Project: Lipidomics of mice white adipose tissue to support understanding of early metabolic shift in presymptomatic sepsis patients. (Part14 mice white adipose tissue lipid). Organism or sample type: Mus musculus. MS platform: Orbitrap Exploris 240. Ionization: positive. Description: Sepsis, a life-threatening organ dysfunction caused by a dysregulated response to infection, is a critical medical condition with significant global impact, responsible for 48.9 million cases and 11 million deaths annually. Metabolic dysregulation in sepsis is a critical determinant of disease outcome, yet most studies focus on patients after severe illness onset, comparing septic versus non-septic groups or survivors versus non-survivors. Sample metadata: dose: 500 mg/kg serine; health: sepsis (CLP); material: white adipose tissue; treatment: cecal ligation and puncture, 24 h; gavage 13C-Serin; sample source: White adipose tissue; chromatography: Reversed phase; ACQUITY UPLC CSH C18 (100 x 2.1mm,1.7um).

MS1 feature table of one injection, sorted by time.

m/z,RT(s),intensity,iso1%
803.244,287,1.7e6,-
781.187,287,1.6e6,62
268.978,287,1.2e6,-
690.507,287,1.2e6,43
573.355,287,1.1e6,57
223.064,287,9.2e5,-
389.112,287,8.1e5,-
225.043,287,7.7e5,-
429.088,287,6.5e5,-
580.457,288,1.4e6,38
762.567,288,1.4e6,-
381.315,288,2.6e6,31
440.410,288,7.9e5,-
407.352,288,7.5e5,-
417.334,290,9.3e5,-
592.530,290,8.7e5,38
774.567,290,8.5e5,50
545.381,290,8.5e5,33
744.554,290,8.3e5,42
776.579,290,6.9e5,-
778.538,290,3.4e6,49
540.426,290,2.3e6,-
698.499,290,2.2e6,54
512.431,290,2.0e6,28
517.386,290,1.8e6,39
653.441,290,1.3e6,41
900.559,290,9.6e5,45
255.195,290,8.7e5,-
257.211,290,8.4e5,17
561.355,290,7.7e5,-
564.498,290,7.5e5,41
628.494,291,1.8e6,35
541.425,291,1.4e6,29
533.360,291,9.8e5,35
353.305,291,9.4e5,-
656.525,291,8.6e5,48
633.449,292,1.1e6,53
477.355,292,1.1e6,30
684.556,292,7.2e5,54
751.619,292,2.7e6,49
376.313,292,1.5e6,55
553.197,292,9.6e5,-
796.548,292,8.3e5,50
480.441,293,2.6e6,32
592.434,293,2.0e6,30
706.538,293,1.5e6,-
582.473,293,7.4e5,-
596.489,294,3.8e6,37
610.505,294,2.3e6,42
673.502,294,2.0e6,47
724.609,294,1.3e6,46
498.452,294,1.2e6,41
588.455,294,6.4e5,39
573.413,294,3.0e6,41
325.237,294,1.6e6,29
668.546,294,1.6e6,45
589.387,294,1.2e6,43
696.578,294,9.5e5,47
608.465,295,3.8e6,32
828.554,295,2.3e6,49
812.580,296,1.5e6,54
690.508,296,1.0e6,42
447.324,296,7.2e5,31
712.528,297,3.4e6,40
409.368,297,3.3e6,32
431.350,297,2.1e6,32
449.399,297,1.2e6,38
790.211,297,7.4e5,-
466.425,298,5.7e6,31
522.488,298,3.0e6,38
494.457,298,2.7e6,33
471.381,298,2.4e6,27
454.426,298,1.3e6,37
508.473,298,1.3e6,37
487.355,298,9.0e5,30
645.476,298,1.1e6,89
576.499,298,7.3e5,43
520.435,299,8.4e5,-
762.540,300,3.4e6,47
692.465,300,2.9e6,44
752.546,300,6.9e5,49
696.484,300,7.5e5,53
680.465,300,7.0e5,41
468.442,302,1.9e6,33
482.457,302,1.7e6,35
426.394,302,1.4e6,25
496.473,302,1.4e6,32
445.365,302,7.7e5,30
451.339,302,7.0e5,24
423.383,302,4.8e6,28
540.426,302,2.0e6,30
405.373,302,1.8e6,34
716.522,303,2.4e6,47
766.537,304,8.4e5,47
878.570,304,2.3e6,57
618.449,304,1.5e6,36
662.511,304,1.3e6,-
748.527,304,9.4e5,51
644.489,305,1.1e6,38
466.425,306,3.7e6,31
471.381,306,1.5e6,31
575.429,306,7.6e5,46
433.365,307,1.8e6,34
449.339,307,6.4e5,30
484.472,308,2.5e6,32
675.544,308,2.3e6,54
622.504,308,1.6e6,43
470.457,308,1.2e6,29
612.520,308,1.2e6,41
556.458,308,8.7e5,35
587.371,308,8.4e5,34
498.452,308,7.1e5,-
650.537,308,6.5e5,-
456.441,308,3.5e6,33
566.442,308,2.7e6,41
594.473,308,2.3e6,44
470.421,308,1.3e6,32
598.504,308,1.2e6,-
690.447,308,1.1e6,43
571.397,308,9.4e5,37
540.499,308,7.9e5,47
584.488,308,7.8e5,41
425.363,309,1.6e6,25
512.467,309,1.1e6,36
517.423,309,9.8e5,35
702.506,309,9.1e5,45
477.430,310,9.8e5,34
505.423,310,7.9e5,39
447.345,310,7.4e5,33
465.431,310,6.6e5,-
628.494,310,2.4e6,45
633.449,310,2.0e6,40
435.383,310,1.1e6,28
684.556,310,1.1e6,50
656.525,310,1.0e6,-
624.520,311,5.8e6,41
596.489,311,3.1e6,44
573.413,311,2.8e6,37
610.504,311,1.7e6,-
325.237,311,1.7e6,17
589.387,311,9.1e5,52
609.449,312,1.6e6,38
660.556,312,1.1e6,49
693.554,312,7.9e5,44
778.538,313,3.3e6,49
604.494,313,2.3e6,41
632.525,313,1.1e6,49
686.512,313,3.5e6,45
900.559,313,1.9e6,49
672.454,313,1.2e6,41
629.566,313,8.1e5,49
383.331,314,2.7e6,31
694.481,314,1.3e6,42
788.556,314,1.0e6,52
599.365,314,8.3e5,41
559.433,314,7.0e5,39
740.463,315,8.8e5,47
575.430,315,8.5e5,38
650.470,315,7.1e5,41
678.507,316,4.7e6,39
620.488,316,1.1e6,33
570.469,316,9.9e5,45
686.182,317,9.9e5,-
533.417,317,7.0e5,40
717.556,317,7.5e5,41
687.183,317,7.3e5,-
240.269,317,7.1e5,-
285.242,317,6.6e5,-
487.355,318,5.4e6,28
428.410,318,2.4e6,30
237.185,318,2.1e6,15
492.441,318,1.9e6,38
201.112,318,1.4e6,12
498.416,318,1.3e6,38
479.313,318,6.9e5,23
526.449,318,6.8e5,-
463.339,319,1.2e6,27
702.507,319,1.2e6,35
804.226,319,7.8e5,62
380.331,320,2.9e6,34
480.441,320,1.1e6,29
452.410,321,2.0e6,33
790.212,321,1.8e6,69
462.147,321,1.5e6,34
445.120,321,1.1e6,39
701.559,322,2.3e6,41
792.553,322,6.9e5,52
229.143,323,8.2e5,-
484.401,323,7.0e5,38
728.522,323,2.2e6,-
644.464,323,1.6e6,45
926.575,323,1.1e6,53
705.556,324,9.0e5,38
489.355,324,7.2e5,-
782.594,325,9.0e5,35
724.528,326,2.0e6,43
716.522,326,1.3e6,40
570.474,326,9.6e5,39
612.520,326,7.8e5,41
598.504,326,7.1e5,-
